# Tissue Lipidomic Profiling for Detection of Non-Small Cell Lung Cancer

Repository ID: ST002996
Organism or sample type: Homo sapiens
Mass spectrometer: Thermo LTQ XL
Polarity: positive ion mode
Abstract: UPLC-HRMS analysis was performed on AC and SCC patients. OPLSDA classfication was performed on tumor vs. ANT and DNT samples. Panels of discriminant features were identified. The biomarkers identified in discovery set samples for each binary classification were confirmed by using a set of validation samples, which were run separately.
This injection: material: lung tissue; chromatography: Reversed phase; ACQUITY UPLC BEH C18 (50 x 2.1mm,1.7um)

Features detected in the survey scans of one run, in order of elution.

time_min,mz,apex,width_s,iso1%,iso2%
0.91,468.3679,2.8e6,12,-,-
0.91,346.2713,2.4e6,9,-,-
0.91,264.2682,2.3e6,12,-,-
0.91,474.3573,2.1e6,14,41,-
0.91,102.1281,1.9e6,34,-,-
0.91,410.3736,1.9e6,12,-,-
0.91,736.5190,1.9e6,10,-,-
0.91,452.2765,1.8e6,14,-,-
0.91,247.2265,1.5e6,9,-,-
0.91,454.3735,1.4e6,18,-,-
0.91,498.3995,1.4e6,10,-,-
0.91,460.2352,1.4e6,43,-,-
0.91,416.3543,1.4e6,10,-,-
0.91,396.3445,1.4e6,10,-,-
0.91,440.3710,1.1e6,9,-,-
0.95,479.2766,7.1e6,10,25,-
0.95,342.3726,6.4e6,12,20,-
0.95,482.3238,5.2e6,14,-,-
0.95,714.4929,5.1e6,12,56,-
0.95,555.2922,3.8e6,12,27,-
0.95,498.2822,3.2e6,10,-,-
0.95,412.3416,3.1e6,14,-,-
0.95,528.3084,2.8e6,14,33,-
0.95,692.4931,2.1e6,10,-,-
0.95,343.3314,2.0e6,14,-,-
0.95,300.2717,1.6e6,12,-,-
0.95,151.0614,1.6e6,134,-,-
0.95,780.5458,1.5e6,7,-,-
0.95,625.5867,1.4e6,10,-,-
0.95,623.5707,1.4e6,8,-,-
0.97,450.3576,4.9e6,16,37,-
0.97,435.2500,3.4e6,8,-,-
0.97,444.4040,2.6e6,10,-,-
0.97,419.2764,2.3e6,8,-,-
0.97,683.6288,1.9e6,12,-,-
0.99,449.2655,5.6e6,12,25,-
0.99,507.2698,5.2e6,10,26,-
0.99,463.3023,4.4e6,10,-,-
0.99,604.4411,3.7e6,10,53,-
0.99,533.2839,3.6e6,12,-,-
0.99,581.3081,3.5e6,12,-,-
0.99,648.4670,3.2e6,12,33,-
0.99,508.3375,2.8e6,10,24,-
0.99,530.3468,2.8e6,6,-,-
0.99,599.3182,2.6e6,12,45,-
0.99,644.4931,2.3e6,9,45,-
0.99,397.2944,2.1e6,10,42,-
0.99,830.5553,2.1e6,7,57,-
0.99,688.5192,1.9e6,10,-,-
0.99,549.2586,1.7e6,6,-,-
0.99,732.5452,1.4e6,6,-,-
0.99,810.5857,1.4e6,7,-,-
0.99,341.3521,1.2e6,10,-,-
0.99,413.3047,1.2e6,11,-,-
0.99,253.2716,1.2e6,14,-,-
0.99,378.3476,1.1e6,17,-,-
0.99,776.5712,1.1e6,6,-,-
0.99,265.2523,9.6e5,8,-,-
0.99,305.2682,9.3e5,6,-,-
0.99,621.3960,9.3e5,17,-,-
0.99,392.2916,7.9e5,8,-,-
0.99,625.3701,7.0e5,10,-,-
0.99,100.0841,6.3e5,6,-,-
1.01,550.4462,7.8e6,9,38,-
1.01,548.3000,5.7e6,7,27,-
1.01,314.3050,5.6e6,18,22,-
1.01,475.2814,4.5e6,9,-,-
1.01,350.3160,4.1e6,11,26,-
1.01,600.4671,3.3e6,9,-,-
1.01,560.4151,3.1e6,9,-,-
1.01,476.3732,2.4e6,11,-,-
1.01,346.9796,2.4e6,10,-,-
1.01,516.3889,2.2e6,9,-,-
1.01,376.3187,1.9e6,10,-,-
1.01,543.3422,1.4e6,9,-,-
1.01,223.0634,1.2e6,7,-,-
1.01,413.3454,1.0e6,9,-,-
1.01,350.3056,6.5e5,9,-,-
1.04,556.4412,5.0e6,10,23,-
1.04,572.3709,4.8e6,10,29,-
1.04,296.2944,3.1e6,13,22,-
1.04,368.3519,2.3e6,12,-,-
1.04,336.3256,2.1e6,13,-,-
1.04,272.2945,1.6e6,15,-,-
1.04,297.0822,1.2e6,9,-,-
1.04,472.3634,1.1e6,14,-,-
1.04,337.2006,9.2e5,9,-,-
1.04,651.6024,8.9e5,8,-,-
1.07,530.3242,6.1e6,12,45,-
1.07,326.3051,5.4e6,15,24,-
1.07,670.4507,5.1e6,13,34,-
1.07,524.3344,4.6e6,11,24,-
1.07,468.3891,4.3e6,12,32,97
1.07,512.4148,4.3e6,11,36,-
1.07,478.3290,3.8e6,11,25,-
1.07,124.0829,3.7e6,10,-,-
1.07,594.3760,2.6e6,14,-,-
1.07,376.3318,1.9e6,10,-,-
1.07,435.3327,1.7e6,9,-,-
1.07,312.3258,1.5e6,17,-,-
1.07,124.9998,1.3e6,10,-,-
1.07,653.6180,1.1e6,7,-,-
1.07,897.5133,1.0e6,8,-,-
1.07,146.0599,7.0e5,34,-,-
1.11,1017.6870,5.0e6,8,52,-
1.11,949.6244,4.7e6,8,-,-
1.11,560.3102,4.5e6,10,29,-
1.11,476.2740,4.4e6,8,-,-
1.11,496.3699,3.7e6,15,-,-
1.11,424.3626,3.1e6,12,26,-
1.11,496.6410,2.5e6,12,-,-
1.11,308.2941,2.4e6,28,22,-
1.11,614.4830,1.8e6,14,-,-
1.11,279.2510,1.7e6,10,-,-
1.11,550.3501,1.5e6,8,-,-
1.11,506.4043,1.5e6,12,-,-
1.11,658.5097,1.5e6,15,-,-
1.11,228.2320,1.4e6,13,-,-
1.11,492.2489,1.3e6,8,-,-
1.11,558.3186,1.1e6,11,-,-
1.11,620.3913,1.1e6,10,-,-
1.11,951.6288,1.0e6,8,-,-
1.11,393.2398,9.2e5,12,-,-
1.11,580.3603,7.0e5,12,-,-
1.11,438.3568,6.2e5,19,-,-
1.14,254.2476,5.7e6,15,20,-
1.14,436.2819,4.6e6,12,31,-
1.14,674.4619,3.7e6,10,43,-
1.14,526.4309,2.9e6,15,32,-
1.14,380.3366,2.6e6,10,-,-
1.14,907.5770,2.4e6,8,-,-
1.14,975.6371,2.3e6,8,-,-
1.14,570.4568,2.2e6,15,-,-
1.14,363.3101,2.2e6,10,-,-
1.14,374.3025,2.0e6,13,-,-
1.14,618.4840,1.8e6,13,35,-
1.14,316.2306,1.0e6,8,-,-
1.14,429.3186,7.7e5,12,-,-
1.14,142.0862,5.6e5,32,-,-
1.17,319.2840,4.1e6,10,18,-
1.17,933.5921,2.8e6,8,-,-
1.17,482.4050,2.7e6,15,-,-
1.17,508.3032,2.6e6,14,-,-
1.17,336.3104,2.5e6,10,-,-
1.17,468.3250,2.3e6,10,32,-
1.17,438.3784,2.2e6,16,27,-
1.17,462.2969,1.8e6,17,-,-
1.17,622.4064,1.2e6,13,-,-
1.17,268.2997,1.1e6,14,-,-
1.17,959.6076,9.5e5,7,-,-
1.17,975.6780,6.4e5,8,-,-
1.17,172.2058,6.4e5,26,-,-
1.21,534.4516,5.6e6,10,32,9
1.21,384.3944,1.0e6,39,-,-
1.21,564.3938,9.6e5,26,-,-
1.21,300.3259,8.2e5,16,-,-
1.21,360.2928,7.6e5,10,-,-
1.21,219.1742,5.7e5,16,-,-
1.21,158.1175,5.7e5,26,-,-
1.21,110.0716,5.4e5,22,-,-
1.24,312.3621,7.6e6,12,22,-
1.24,506.3603,7.0e6,12,36,-
1.24,310.3102,5.1e6,18,23,-
1.24,506.3239,2.1e6,12,-,-
1.24,623.3166,1.6e6,14,28,-
1.24,446.4200,1.4e6,12,-,-
1.24,275.2579,1.1e6,24,-,-
1.24,242.2477,8.7e5,14,-,-
1.24,377.3244,8.5e5,28,-,-
1.24,438.4047,8.0e5,13,-,-
1.24,494.3411,7.6e5,6,-,-
1.24,156.1382,6.5e5,14,-,-
1.24,309.3261,6.4e5,10,-,-
1.24,529.3229,5.9e5,10,-,-
1.24,662.4381,5.7e5,12,-,-
1.26,330.2999,2.2e6,14,26,-
1.26,411.2867,1.9e6,10,-,-
1.26,504.4040,1.5e6,12,-,-
1.26,394.3526,1.5e6,20,-,-
1.26,891.5819,1.1e6,8,-,-
1.26,917.5984,9.9e5,8,44,-
1.26,504.3420,9.2e5,16,-,-
1.26,580.3972,7.5e5,10,-,-
1.26,566.3818,7.2e5,10,-,-
1.26,224.2007,7.2e5,10,-,-
1.26,443.3341,7.0e5,13,-,-
1.26,660.4231,6.2e5,16,-,-
1.26,933.6313,4.8e5,6,-,-
1.28,875.5874,1.5e6,8,49,-
1.28,364.2154,9.6e5,12,-,-
1.28,565.3139,9.4e5,12,-,-
1.28,360.2564,9.3e5,14,-,-
1.28,350.3262,9.3e5,20,-,-
1.28,963.6037,9.1e5,8,-,-
1.28,170.1538,9.0e5,18,-,-
1.28,636.4227,8.3e5,16,-,-
1.28,552.3294,6.3e5,14,-,-
1.28,210.1852,6.1e5,10,-,-
1.28,200.1644,6.0e5,16,-,-
1.30,245.2262,3.8e6,16,19,-
1.30,460.2793,1.5e6,14,-,-
1.30,1038.6247,1.3e6,8,57,-
1.30,478.3885,1.2e6,24,37,-
1.30,333.2996,9.9e5,22,-,-
1.30,804.6034,9.3e5,11,-,-
1.30,848.6291,7.0e5,10,-,-
1.30,536.3349,5.9e5,10,-,-
1.30,269.2109,5.4e5,16,-,-
1.30,175.1481,4.8e5,14,-,-
1.33,650.4384,5.6e6,11,28,-
1.33,440.3730,4.8e6,16,31,-
1.33,477.2971,4.8e6,12,22,-
1.33,553.5299,2.5e6,20,38,-
1.33,344.3156,2.1e6,14,-,-
1.33,585.2703,1.6e6,13,40,-
1.33,556.3964,1.4e6,12,-,-
1.33,428.4046,1.3e6,14,43,-
1.33,760.5770,1.2e6,11,40,-
1.33,268.2633,1.1e6,18,-,-
1.33,536.3713,9.2e5,19,-,-
1.33,606.4128,8.0e5,28,-,-
1.33,597.7511,7.2e5,9,-,-
1.33,950.6077,6.5e5,7,-,-
1.33,909.6210,5.2e5,9,-,-
1.33,562.3494,4.6e5,18,-,-
1.37,452.3217,4.5e6,38,24,-
1.37,112.0872,4.3e6,26,-,-
1.37,672.5247,2.3e6,10,48,-
1.37,330.2458,1.8e6,19,-,-
1.37,716.5518,1.5e6,17,50,-
1.37,369.3836,1.2e6,13,25,-
1.37,498.3888,1.1e6,12,-,-
1.37,865.5951,7.3e5,8,-,-
1.37,107.0918,6.1e5,12,-,-
1.37,195.1227,6.1e5,12,-,-
1.37,383.3307,5.0e5,13,-,-
1.37,136.0869,4.9e5,18,-,-
1.37,298.1873,4.6e5,18,-,-
1.40,466.3305,5.1e6,12,25,-
1.40,336.3257,4.8e6,10,17,-
1.40,628.4994,2.4e6,12,37,-
1.40,494.3598,2.4e6,12,-,-
1.40,534.3915,1.9e6,8,-,-
1.40,370.3676,1.9e6,10,-,-
1.40,676.4544,1.5e6,20,33,-
1.40,490.3287,1.5e6,11,-,-
1.40,878.5379,1.3e6,19,49,-
1.40,799.5565,1.2e6,10,85,-
1.40,539.0493,9.5e5,6,-,-
1.40,821.5694,9.4e5,10,113,-
1.40,365.1054,8.9e5,12,-,-
1.40,843.5825,8.2e5,10,-,-
1.40,404.3523,7.8e5,10,-,-
1.40,190.1259,6.9e5,8,-,-
1.40,395.3631,5.8e5,10,-,-
1.40,236.1490,5.1e5,13,-,-
1.40,862.5426,4.9e5,32,-,-
1.40,532.3387,4.7e5,11,-,-
1.40,306.2789,4.7e5,8,-,-
1.44,554.1755,7.4e6,8,47,35
1.44,371.1009,4.7e6,8,25,-
1.44,584.4730,2.8e6,10,46,-
1.44,376.3184,2.3e6,13,-,-
1.44,755.5300,1.8e6,8,77,-
1.44,777.5432,1.6e6,8,86,-
1.44,186.0437,8.9e5,29,-,-
1.44,568.4000,7.3e5,10,-,-
1.44,291.2162,5.9e5,22,-,-
1.47,297.2898,4.6e6,10,22,-
1.47,530.4045,2.8e6,11,40,-
1.47,711.5052,1.9e6,8,-,-
1.47,733.5180,1.5e6,9,64,-
1.47,698.4816,1.5e6,22,49,-
1.47,316.3210,1.4e6,11,-,-
1.47,587.3559,1.4e6,11,-,-
1.47,589.4286,9.3e5,16,-,-
1.50,480.4045,7.6e6,11,30,-
1.50,537.5348,7.0e6,6,40,-
1.50,270.3152,5.8e6,20,18,-
1.50,524.3386,4.3e6,11,-,-
1.50,378.3474,3.6e6,11,19,12
1.50,496.3756,3.4e6,16,24,-
1.50,562.3271,3.0e6,20,39,-
1.50,540.4470,2.7e6,11,34,-
1.50,435.2862,1.8e6,7,-,-
1.50,421.2712,1.7e6,16,-,-
1.50,925.5443,1.7e6,14,-,-
1.50,524.0434,1.5e6,10,-,-
1.50,460.4150,1.4e6,9,-,-
1.50,545.4026,1.4e6,9,-,-
1.50,961.6607,1.3e6,7,-,-
1.50,382.4403,1.2e6,13,-,-
1.50,689.4918,1.2e6,12,99,-
1.50,524.7073,1.2e6,10,-,-
1.50,987.6751,1.1e6,7,-,-
1.50,1069.7160,9.7e5,7,-,-
1.50,1031.7390,9.2e5,16,-,-
1.50,561.3754,6.6e5,7,-,-
1.50,131.3414,6.2e5,10,-,-
1.54,472.3992,4.6e6,12,31,-
1.54,314.3413,3.4e6,24,23,-
1.54,116.4134,2.8e6,7,-,-
1.54,131.0906,2.6e6,12,-,-
1.54,561.5347,2.3e6,14,48,-
1.54,1019.7005,2.3e6,7,57,-
1.54,496.4196,2.2e6,13,46,64
1.54,501.3755,1.8e6,12,-,-
1.54,372.3467,1.1e6,20,-,-
1.54,507.4240,1.1e6,16,-,-
1.54,354.2999,1.0e6,12,-,-
1.54,252.2684,7.9e5,12,-,-
1.54,358.3313,7.8e5,14,-,-
1.54,327.3085,7.2e5,10,-,-
1.54,116.4109,6.9e5,6,-,-
1.54,124.9998,5.7e5,16,-,-
1.54,360.3624,5.0e5,31,-,-
1.56,550.3860,6.5e6,14,32,-
1.56,104.1071,1.3e6,5,-,-
1.56,454.3288,1.3e6,20,-,-
1.56,919.6132,1.1e6,18,-,-
1.56,111.7414,9.8e5,8,-,-
1.56,644.3754,8.1e5,12,-,-
1.56,299.3056,7.8e5,10,-,-
1.56,323.3053,6.8e5,10,-,-
1.56,517.3496,6.6e5,7,-,-
1.56,158.1538,5.6e5,30,-,-
1.56,410.4101,5.6e5,42,-,-
1.58,266.2556,3.0e6,16,-,-
1.58,442.3885,2.8e6,16,30,-
1.58,452.3935,2.3e6,9,-,-
1.58,463.3642,1.9e6,12,-,-
1.58,457.3497,1.7e6,12,-,-
1.58,667.4771,1.2e6,12,53,-
1.58,945.6293,1.1e6,12,-,-
1.58,525.3406,9.0e5,8,-,-
1.58,436.3548,8.3e5,7,-,-
1.58,645.9669,7.5e5,16,-,-
1.58,413.3734,7.1e5,16,-,-
1.58,647.5028,6.9e5,16,-,-
1.58,107.1809,6.6e5,6,-,-
1.58,111.8528,4.9e5,6,-,-
1.59,506.4195,2.8e6,14,-,-
1.59,282.1502,1.6e6,18,-,-
1.59,622.4067,1.6e6,18,39,-
1.59,212.2007,1.3e6,28,-,-
1.59,282.2537,1.0e6,16,-,-
1.59,466.3889,9.1e5,18,-,-
1.59,398.3626,9.0e5,10,-,-
1.59,1007.6323,8.4e5,12,61,-
1.59,407.2579,8.2e5,14,-,-
1.59,1082.6518,7.9e5,14,-,-
1.59,933.6294,6.9e5,8,-,-
1.59,977.6550,6.5e5,14,-,-
1.59,302.2963,6.4e5,10,-,-
1.59,163.1479,5.2e5,33,-,-
1.63,247.2417,4.2e6,16,27,-
1.63,107.0697,1.4e6,12,-,-
1.63,198.1851,1.3e6,24,-,-
1.63,240.2319,1.2e6,22,-,-
1.63,120.5791,1.1e6,14,-,-
1.63,623.4523,9.1e5,18,-,-
1.63,184.1695,8.7e5,36,-,-
1.63,579.4255,8.4e5,19,-,-
1.63,482.0387,8.0e5,12,-,-
1.63,327.3368,7.9e5,9,-,-
1.63,1027.6686,7.2e5,14,-,-
1.63,391.3415,6.6e5,9,-,-
1.63,135.1167,6.3e5,16,-,-
1.63,356.3157,5.7e5,17,-,-
1.63,541.9099,5.1e5,9,-,-
1.66,508.3398,4.9e6,11,35,-
1.66,504.3056,3.5e6,16,32,-
1.66,282.2662,3.5e6,11,-,-
1.66,304.2607,3.3e6,16,-,-
1.66,282.3000,1.8e6,16,-,-
1.66,282.4104,1.7e6,16,-,-
1.66,370.2773,1.7e6,11,-,-
1.66,366.2312,1.5e6,23,-,-
1.66,226.2163,1.3e6,18,-,-
1.66,408.3679,1.2e6,14,-,-
1.66,413.3237,1.1e6,13,-,-
1.66,601.4391,7.5e5,13,-,-
1.66,142.1226,6.5e5,36,-,-
1.66,576.4022,6.2e5,15,-,-
1.66,774.4900,6.0e5,7,-,-
1.66,814.5575,4.8e5,20,-,-
1.66,229.2273,4.7e5,13,-,-
1.66,636.4233,4.4e5,12,-,-
1.70,437.3025,1.0e6,10,-,-
1.70,664.4548,8.5e5,21,-,-
1.70,364.3418,7.7e5,12,-,-
1.70,244.1905,7.5e5,14,-,-
1.70,589.5665,7.4e5,10,-,-
1.70,535.3992,7.4e5,10,-,-
1.70,398.4353,6.8e5,11,-,-
1.70,408.3079,6.2e5,10,-,-
1.70,357.3555,6.1e5,16,-,-
1.70,890.5739,5.7e5,46,-,-
1.70,680.4757,4.5e5,31,-,-
1.73,308.2946,2.8e6,18,22,-
